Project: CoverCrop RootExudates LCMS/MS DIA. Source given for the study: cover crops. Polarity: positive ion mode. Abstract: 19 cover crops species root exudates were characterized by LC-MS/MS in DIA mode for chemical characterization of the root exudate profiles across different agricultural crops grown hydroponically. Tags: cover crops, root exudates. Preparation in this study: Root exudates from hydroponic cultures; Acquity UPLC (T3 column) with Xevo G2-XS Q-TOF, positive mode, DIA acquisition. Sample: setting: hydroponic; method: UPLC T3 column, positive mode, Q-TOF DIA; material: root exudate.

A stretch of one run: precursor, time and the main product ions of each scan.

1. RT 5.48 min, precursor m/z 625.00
305.184 100
375.235 81
516.280 63
476.310 57
238.159 57
376.209 47
84.960 45
279.095 44
493.298 41
515.773 40
240.175 39
226.159 38
201.047 36
114.092 34
247.217 31
451.278 30
363.142 28
133.087 28
230.191 27
564.361 27
516.781 26
611.360 24
389.216 24
112.113 24
523.271 23
549.288 23
577.393 22
269.081 22
242.191 22
228.168 21
91.054 20
452.226 18
207.066 18
513.268 18
306.187 17
177.112 17

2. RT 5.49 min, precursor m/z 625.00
305.184 100
516.281 73
375.235 43
515.772 31
516.782 31
238.159 26
476.308 23
84.960 21
493.297 20
279.094 20
114.091 19
451.278 18
226.159 18
201.046 17
376.207 17
133.087 16
306.187 16
523.270 15
230.190 14
240.174 14
269.082 14
363.142 14
549.289 13
611.360 13
311.179 13
389.213 12
517.283 12
112.112 11
242.191 11
577.392 10
247.217 10
564.361 10
91.055 10
229.100 9
513.268 9
524.270 8

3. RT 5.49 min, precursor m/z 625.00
305.184 100
516.281 79
516.782 34
375.235 26
515.772 20
306.187 16
84.960 16
311.180 14
211.090 14
523.271 14
238.159 14
279.094 13
493.299 12
133.087 12
517.283 12
229.100 11
201.047 11
226.160 11
476.309 10
611.360 10
114.091 10
230.191 9
269.082 9
363.142 9
524.270 9
451.277 8
389.214 7
240.173 7
376.206 7
112.113 7
523.773 7
242.190 7
549.289 7
440.225 6
89.060 6
91.055 6

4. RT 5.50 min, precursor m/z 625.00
305.184 100
516.281 88
516.784 39
375.234 19
311.179 17
306.187 16
211.090 15
517.285 13
523.272 13
229.100 12
515.771 11
84.960 11
133.086 10
493.297 10
279.093 9
201.047 9
611.362 9
114.092 8
524.268 8
238.159 8
230.191 8
226.159 8
363.142 7
303.168 6
440.224 6
89.060 6
513.272 6
177.111 5
389.213 5
240.175 5
523.772 5
112.112 5
242.190 5
481.275 5
404.280 5
269.081 4

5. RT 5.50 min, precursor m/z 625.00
516.282 100
305.184 92
516.784 47
517.286 15
306.187 15
375.236 14
311.178 13
523.271 12
211.091 11
291.205 11
133.087 10
229.101 10
524.267 9
84.960 8
493.297 8
238.160 7
611.360 7
279.093 6
114.092 6
363.143 6
226.159 6
440.225 6
201.047 6
303.167 6
89.060 6
513.273 6
230.190 5
523.771 5
240.175 5
389.213 5
242.191 5
177.111 5
352.209 5
112.113 4
515.772 4
464.310 4

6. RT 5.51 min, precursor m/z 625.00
516.282 100
305.184 59
516.784 49
517.285 15
291.204 15
306.186 10
375.235 10
133.086 9
523.271 9
524.269 8
311.179 7
303.168 6
211.091 6
513.273 5
84.960 5
352.210 5
229.101 5
89.060 5
177.112 5
279.093 5
152.107 5
493.297 5
363.142 5
238.159 4
201.047 4
226.160 4
114.092 4
440.226 4
524.769 4
479.153 4
611.359 4
523.773 4
517.787 4
144.078 4
230.191 3
464.309 3

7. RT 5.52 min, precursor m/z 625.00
516.282 100
516.784 48
305.184 42
291.205 23
517.285 15
523.271 10
524.268 9
375.235 9
133.086 9
152.107 8
306.187 7
352.209 6
303.169 6
513.274 5
89.060 5
84.960 5
363.141 5
177.112 4
523.773 4
292.210 4
279.093 4
238.160 4
479.154 4
531.386 4
493.297 4
201.047 4
524.769 4
114.092 3
517.785 3
311.179 3
230.191 3
144.077 3
431.227 3
226.159 3
389.214 3
240.174 3

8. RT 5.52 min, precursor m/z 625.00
516.283 100
516.785 48
291.205 43
305.184 33
523.273 17
517.286 15
152.108 14
375.236 12
133.087 10
524.270 10
352.210 9
303.168 8
531.388 7
292.209 7
523.774 7
431.226 6
84.960 6
363.142 6
513.275 6
479.154 6
306.188 5
493.300 5
89.060 5
238.160 5
124.113 5
279.094 5
177.112 5
389.213 5
469.204 5
201.047 4
114.092 4
240.175 4
524.769 4
100.113 4
226.160 4
91.055 4

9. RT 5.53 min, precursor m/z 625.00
516.284 100
291.206 96
516.786 47
152.107 37
305.184 32
523.274 30
84.960 29
375.237 20
89.060 16
133.087 16
517.287 16
292.209 16
100.112 15
431.226 14
523.775 14
352.212 13
524.273 12
83.086 12
531.390 12
363.143 11
303.170 11
91.054 11
124.112 10
114.092 9
479.156 9
279.094 9
493.299 9
389.214 9
79.054 8
426.190 8
135.080 7
201.048 7
112.113 7
469.207 7
81.071 7
238.159 7

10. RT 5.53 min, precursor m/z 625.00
291.205 100
516.282 53
152.107 35
523.272 25
516.784 25
431.225 22
375.236 19
305.183 16
292.208 15
531.389 15
84.960 12
352.209 11
133.087 11
523.773 11
363.142 11
493.300 11
124.113 11
279.094 10
479.152 9
426.189 9
517.286 9
201.046 9
389.213 8
91.054 8
303.169 8
320.258 8
135.081 8
469.206 7
524.272 7
100.112 7
230.192 7
207.066 7
240.175 7
149.024 7
577.394 7
537.322 7

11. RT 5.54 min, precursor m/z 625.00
291.205 100
152.107 34
431.226 32
516.283 28
375.235 21
523.272 19
493.298 15
292.208 15
84.960 15
531.389 13
320.258 13
363.143 12
516.785 12
479.153 12
279.094 11
426.188 11
91.054 11
201.046 11
389.213 11
124.112 10
133.087 10
469.206 10
135.081 9
114.091 9
100.113 9
252.176 9
207.066 9
230.191 9
464.309 9
242.191 9
149.024 9
376.211 9
265.108 8
305.183 8
413.224 8
238.159 8

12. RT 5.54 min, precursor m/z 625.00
291.205 100
431.224 47
152.107 34
375.235 29
493.297 24
84.960 24
279.094 21
201.047 21
320.258 20
464.309 19
91.054 17
469.204 17
564.363 17
488.284 17
363.142 16
114.091 16
479.153 16
389.211 16
523.272 16
516.282 15
292.207 14
230.191 14
577.393 13
242.190 13
112.112 13
586.223 13
149.024 13
207.067 13
252.175 13
426.191 12
100.113 12
133.087 12
240.175 12
537.324 12
265.109 12
475.252 11

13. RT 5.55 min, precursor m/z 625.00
291.204 100
431.226 75
375.235 60
493.298 55
464.310 50
84.960 50
279.093 45
469.205 42
564.362 39
201.047 37
320.258 36
586.224 36
152.107 35
114.092 35
91.055 35
252.176 34
389.213 34
242.191 32
238.160 31
112.113 31
363.141 29
488.283 29
230.192 29
577.394 29
479.153 28
537.325 27
290.174 27
149.024 26
226.159 26
207.066 25
440.225 25
475.252 24
240.176 23
575.399 22
100.112 21
133.086 20

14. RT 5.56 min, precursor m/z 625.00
375.235 100
493.297 93
84.960 92
431.226 90
201.047 81
290.173 77
586.224 77
464.309 76
279.093 75
291.203 74
564.362 70
389.214 66
440.226 64
238.160 62
242.190 62
469.206 62
114.092 61
252.176 60
226.159 58
479.154 53
537.323 52
91.055 52
112.113 51
230.191 50
149.024 47
363.142 44
537.786 44
577.391 42
207.066 42
333.255 42
419.263 41
265.109 40
535.287 38
488.284 37
133.087 37
320.258 36

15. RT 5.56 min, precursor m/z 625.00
290.174 100
84.960 85
375.235 78
586.224 78
279.094 73
493.298 71
440.226 69
201.047 67
431.226 64
538.293 62
564.364 60
238.159 60
226.159 59
389.214 59
252.175 59
537.784 57
531.389 57
242.191 56
333.255 55
537.325 53
479.153 53
114.092 52
419.263 46
112.113 45
230.192 45
464.307 44
149.024 40
207.066 38
133.087 38
398.218 38
265.108 38
481.274 36
469.206 35
587.225 35
535.290 34
91.054 34

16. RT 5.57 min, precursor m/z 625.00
538.293 100
531.388 68
290.173 66
586.224 60
84.960 57
537.785 55
431.224 42
279.094 42
333.254 39
201.047 38
493.297 37
538.793 37
398.218 37
238.159 36
479.154 36
252.176 35
440.227 35
375.235 33
419.264 33
114.092 33
226.159 31
389.214 29
537.324 29
587.223 29
242.190 28
133.087 28
149.024 28
564.361 27
207.066 27
240.176 26
535.289 24
112.113 24
481.272 23
265.108 23
123.081 22
230.191 22

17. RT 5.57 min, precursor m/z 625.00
538.295 100
531.389 55
538.796 44
537.786 35
290.173 30
586.227 28
84.960 26
431.226 25
333.254 25
398.220 24
279.094 21
201.047 21
238.160 20
479.152 20
419.261 18
545.283 18
252.176 17
114.092 17
133.086 17
535.290 16
539.299 16
587.221 15
240.176 15
207.066 15
532.392 14
537.324 14
389.211 14
149.024 14
242.191 13
265.107 13
493.298 13
420.321 13
481.274 13
112.113 12
546.283 12
375.235 11

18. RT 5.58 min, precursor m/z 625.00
538.295 100
538.798 48
531.388 39
398.220 20
333.254 19
537.786 18
545.286 16
84.960 16
539.299 16
431.224 15
240.175 14
201.048 14
133.087 14
279.094 13
238.160 12
290.173 12
532.391 11
586.221 11
419.261 11
479.155 11
535.289 10
537.323 10
546.281 9
114.092 9
587.221 9
252.174 9
112.112 8
242.191 8
509.406 8
228.173 8
207.066 7
389.215 7
420.321 7
177.112 7
265.109 7
89.060 7

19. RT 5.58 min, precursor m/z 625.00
538.296 100
538.797 47
531.387 25
333.254 17
539.297 16
240.176 15
398.219 14
133.087 14
545.286 12
84.960 11
535.289 10
546.280 10
431.225 9
419.261 9
201.046 9
238.159 9
279.094 9
89.060 7
479.153 7
114.092 7
586.227 7
537.786 7
532.391 6
537.326 6
587.224 6
151.085 6
252.176 6
228.174 6
149.024 6
545.785 5
265.107 5
177.111 5
479.261 5
112.112 5
135.081 5
207.065 5

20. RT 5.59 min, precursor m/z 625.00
538.295 100
538.797 49
539.298 16
240.175 14
333.254 13
531.387 12
133.086 10
545.284 10
546.281 9
535.287 7
238.159 7
398.220 7
84.960 7
279.094 6
419.262 6
201.047 5
89.060 5
135.081 5
177.112 5
479.151 5
537.321 5
545.785 4
505.372 4
114.092 4
431.226 4
149.024 4
546.782 4
251.175 4
207.066 4
265.107 4
228.174 4
252.175 4
407.291 4
242.190 4
151.086 4
223.135 4

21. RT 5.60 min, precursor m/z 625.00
538.296 100
538.797 48
539.299 16
240.175 14
545.285 9
546.282 9
133.087 9
333.254 8
535.288 7
238.159 7
531.387 6
84.960 5
505.372 5
419.262 5
89.060 5
479.153 5
279.094 4
201.047 4
177.113 4
398.220 4
545.786 4
546.783 4
539.800 4
207.067 4
135.081 4
469.204 4
407.290 4
149.024 3
537.323 3
265.107 3
144.078 3
439.194 3
114.092 3
228.175 3
112.113 3
252.174 3

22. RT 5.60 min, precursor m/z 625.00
538.295 100
538.798 51
240.175 20
539.299 16
545.285 14
238.160 13
505.372 11
546.283 11
133.087 9
535.289 8
333.254 7
545.786 7
135.081 6
201.047 6
279.094 6
469.205 6
479.154 6
419.261 6
84.960 6
407.290 6
149.024 5
207.067 5
265.107 5
89.060 5
177.113 5
537.325 4
546.783 4
114.092 4
439.196 4
107.050 4
241.178 4
477.260 4
427.194 4
539.799 4
398.221 4
390.273 4

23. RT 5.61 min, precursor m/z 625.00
538.296 100
538.797 47
240.175 35
545.285 29
238.159 26
505.372 25
539.298 16
469.205 13
546.283 13
479.153 13
545.787 13
84.960 12
133.087 11
135.081 11
419.262 11
265.107 10
279.094 10
535.287 10
207.065 10
149.023 10
201.047 9
427.194 9
407.290 8
112.112 8
107.050 8
114.091 7
399.178 7
477.258 7
537.324 7
390.273 7
439.196 7
587.217 7
226.159 6
177.113 6
241.178 6
89.060 6

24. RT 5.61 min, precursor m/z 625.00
538.296 100
240.175 67
238.159 65
505.372 49
545.284 49
538.797 48
479.153 35
427.195 26
207.065 26
265.107 25
149.023 24
419.261 23
469.205 23
135.081 23
545.788 23
84.960 21
279.094 21
423.362 19
539.298 19
201.047 19
112.113 18
107.049 17
399.178 17
133.087 16
335.269 16
587.219 15
390.272 15
537.322 15
546.284 15
114.091 14
400.249 14
506.374 13
241.178 12
226.158 12
398.218 12
492.333 12

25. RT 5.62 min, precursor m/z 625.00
240.175 100
238.159 92
479.152 70
538.297 65
505.372 62
400.247 61
265.108 53
545.285 52
207.066 47
149.023 44
419.262 42
423.363 41
84.960 39
427.194 36
279.094 33
335.269 33
201.047 32
112.112 30
538.798 30
398.221 29
135.081 29
107.050 28
399.177 25
537.323 22
133.087 22
209.118 22
114.091 21
545.787 21
492.331 21
242.190 20
226.159 20
469.206 19
435.236 19
587.218 18
241.177 18
229.048 18

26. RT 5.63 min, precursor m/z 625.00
479.153 100
240.175 100
400.248 100
238.160 80
265.107 68
207.066 56
84.960 54
149.024 54
419.262 54
398.219 47
335.270 42
505.371 41
423.362 40
279.094 38
427.193 37
112.112 35
201.046 35
538.297 34
537.325 31
545.286 31
133.087 27
114.092 26
435.237 26
401.252 26
242.190 24
241.179 24
135.081 24
252.175 22
477.253 22
226.159 22
209.118 22
286.048 22
440.205 21
492.332 21
91.055 21
107.050 21

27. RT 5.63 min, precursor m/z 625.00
479.153 100
400.248 95
240.175 85
419.262 66
265.107 65
398.220 60
207.066 59
238.158 57
84.960 57
149.024 52
201.047 44
286.048 43
427.194 43
279.094 42
335.271 38
435.236 37
305.183 36
537.324 32
301.072 31
112.113 31
114.092 28
242.191 27
133.086 27
423.362 26
252.175 26
398.721 24
91.055 24
244.206 23
505.372 23
440.204 23
226.158 23
401.250 22
224.143 21
477.255 21
135.081 19
480.158 19

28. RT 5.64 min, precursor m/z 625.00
479.152 100
419.262 85
240.175 80
286.047 76
265.108 73
398.219 71
400.248 65
84.960 63
231.094 62
305.183 61
149.024 60
207.066 59
201.047 58
435.239 56
279.094 55
427.194 53
301.072 52
238.159 52
537.324 48
153.048 40
133.087 39
114.092 36
242.191 31
224.143 31
252.175 30
335.270 30
112.112 30
559.798 29
244.206 28
440.204 28
226.159 27
276.102 27
564.364 27
560.302 24
91.054 24
230.191 24

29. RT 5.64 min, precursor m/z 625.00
231.094 100
286.048 98
479.152 88
419.262 84
305.184 78
153.047 69
240.175 65
265.108 62
84.960 59
301.072 57
560.304 53
279.093 52
427.195 51
207.066 51
398.219 51
201.047 48
149.024 47
559.798 43
537.325 39
238.160 39
125.016 37
435.237 37
133.087 33
564.362 31
114.092 30
252.176 28
242.191 27
400.250 26
222.128 26
226.158 26
365.159 26
560.807 25
224.143 25
91.055 24
244.206 24
276.103 23

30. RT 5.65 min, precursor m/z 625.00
231.094 100
560.305 79
153.047 67
286.047 66
479.153 60
305.184 57
419.262 52
301.072 43
265.107 43
240.175 42
559.798 39
84.960 37
560.809 36
207.066 36
222.128 36
125.015 35
279.093 33
201.047 29
149.023 29
537.325 27
427.194 26
114.092 24
564.362 23
208.112 23
398.220 22
133.087 21
253.076 19
238.160 19
252.175 19
439.193 19
232.099 17
242.191 17
435.236 17
567.296 17
226.159 16
244.207 16

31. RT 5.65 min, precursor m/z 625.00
560.307 100
231.094 94
153.047 65
479.153 52
222.129 49
560.809 49
265.108 40
286.047 37
419.262 36
125.015 34
240.175 32
305.183 31
301.072 31
559.799 27
149.024 27
207.066 26
84.960 26
208.112 26
279.095 23
561.313 22
439.192 21
201.048 20
567.298 18
253.076 18
564.363 18
133.086 17
114.092 15
252.176 15
537.324 15
223.133 14
386.217 14
238.160 14
568.297 14
232.098 14
427.195 13
224.143 12

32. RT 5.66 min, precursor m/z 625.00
560.309 100
231.094 56
222.129 53
560.810 49
479.153 40
153.047 37
265.108 28
208.113 24
419.263 21
240.175 20
125.016 19
561.311 18
149.024 18
207.066 17
84.960 16
286.048 16
279.094 15
439.193 15
567.298 14
201.048 14
133.087 13
305.183 13
301.074 13
559.800 12
223.132 12
568.296 11
253.076 11
475.251 11
207.105 10
537.326 10
427.195 9
252.176 9
232.099 9
386.217 9
564.363 9
420.234 9

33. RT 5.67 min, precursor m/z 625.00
560.309 100
560.811 53
222.129 44
479.154 30
231.094 28
265.108 20
208.112 20
561.311 20
153.047 18
439.193 14
419.263 14
207.066 13
149.024 13
240.176 13
475.251 13
133.086 11
567.298 10
568.295 10
84.960 10
125.015 10
420.233 9
279.095 9
223.133 9
207.105 9
201.048 9
427.197 9
537.325 7
480.157 7
252.174 6
469.111 6
89.060 6
286.048 6
114.092 5
253.077 5
567.800 5
238.160 5

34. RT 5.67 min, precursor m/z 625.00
560.309 100
560.811 53
222.128 37
479.153 26
561.312 19
265.108 18
208.113 16
475.252 15
439.192 14
231.094 13
149.023 11
568.296 11
207.066 11
420.234 10
427.197 10
419.261 10
133.086 10
567.297 10
153.047 9
469.112 8
240.175 8
207.104 7
223.132 7
201.047 7
84.960 7
279.094 6
537.323 6
480.157 6
89.060 5
252.176 5
568.797 5
177.112 5
114.092 5
567.801 5
125.016 5
561.813 5

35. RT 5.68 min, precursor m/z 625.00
560.308 100
560.811 52
222.128 32
479.153 27
439.192 19
265.108 19
475.251 18
561.310 17
208.112 14
427.196 14
149.024 13
567.298 13
420.234 12
419.262 12
207.065 11
568.296 11
133.086 10
469.112 10
531.387 8
84.960 8
240.175 8
537.323 7
567.798 7
231.094 7
207.104 6
279.094 6
201.047 6
223.132 6
617.279 6
557.300 5
480.156 5
568.796 5
114.092 5
252.174 5
89.060 5
153.048 5

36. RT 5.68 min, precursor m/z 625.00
560.309 100
560.811 52
479.153 39
222.128 32
439.192 28
475.251 28
265.108 25
567.299 25
427.195 24
469.112 20
149.024 19
531.388 18
420.234 18
419.261 17
207.065 17
561.312 16
208.113 16
617.280 14
84.960 13
133.087 13
568.297 13
567.800 12
279.094 12
537.325 11
252.175 11
240.176 11
201.047 10
618.454 9
237.076 9
238.159 8
114.092 7
463.286 7
100.113 7
480.157 7
359.231 7
207.104 7

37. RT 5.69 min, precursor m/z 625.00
560.309 100
479.153 65
427.195 51
560.810 51
469.111 45
265.107 43
567.298 41
439.190 41
222.128 40
475.251 40
531.387 35
207.066 34
149.024 34
419.261 32
617.277 29
420.233 27
279.094 25
84.960 25
252.175 24
240.175 24
618.456 23
537.324 23
201.047 22
237.076 22
208.112 20
567.799 19
568.297 19
133.087 17
561.311 16
463.287 16
114.091 15
480.158 14
238.158 14
228.173 13
428.200 13
100.112 12

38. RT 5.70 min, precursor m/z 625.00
469.111 100
479.153 91
427.196 71
265.108 68
560.308 67
419.261 51
240.175 50
149.024 49
237.077 49
567.298 47
531.388 45
207.066 43
475.251 42
84.960 40
439.191 38
618.455 37
537.325 35
279.093 34
222.127 33
252.175 32
560.810 32
201.047 30
617.278 30
463.288 27
114.092 24
193.050 23
567.800 21
238.159 21
420.233 21
480.158 19
208.112 19
470.114 18
581.352 17
133.086 16
91.055 16
223.088 16

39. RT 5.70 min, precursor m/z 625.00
469.111 100
479.154 74
240.176 63
237.077 55
265.108 50
419.261 40
149.024 40
207.067 36
427.195 35
84.960 29
252.176 27
279.094 27
475.252 25
537.325 24
201.047 23
193.050 22
531.388 22
463.287 21
560.307 20
618.454 20
223.089 20
470.114 19
222.128 18
567.298 18
114.092 17
255.091 17
238.159 16
439.192 15
480.156 15
244.206 14
581.349 13
112.112 13
91.054 12
256.207 12
133.086 12
242.191 12

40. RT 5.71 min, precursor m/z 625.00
469.111 100
240.175 92
479.154 71
237.077 56
265.108 46
419.262 41
149.024 41
207.067 31
84.960 31
279.095 27
201.047 26
223.088 25
252.176 23
255.092 23
463.288 23
285.077 23
470.115 22
193.050 22
475.251 22
427.196 20
238.160 18
420.235 18
537.323 17
114.092 17
577.392 16
222.128 15
241.178 15
480.158 14
91.055 14
618.455 14
581.350 14
112.113 13
244.206 13
315.178 13
210.128 12
133.088 12
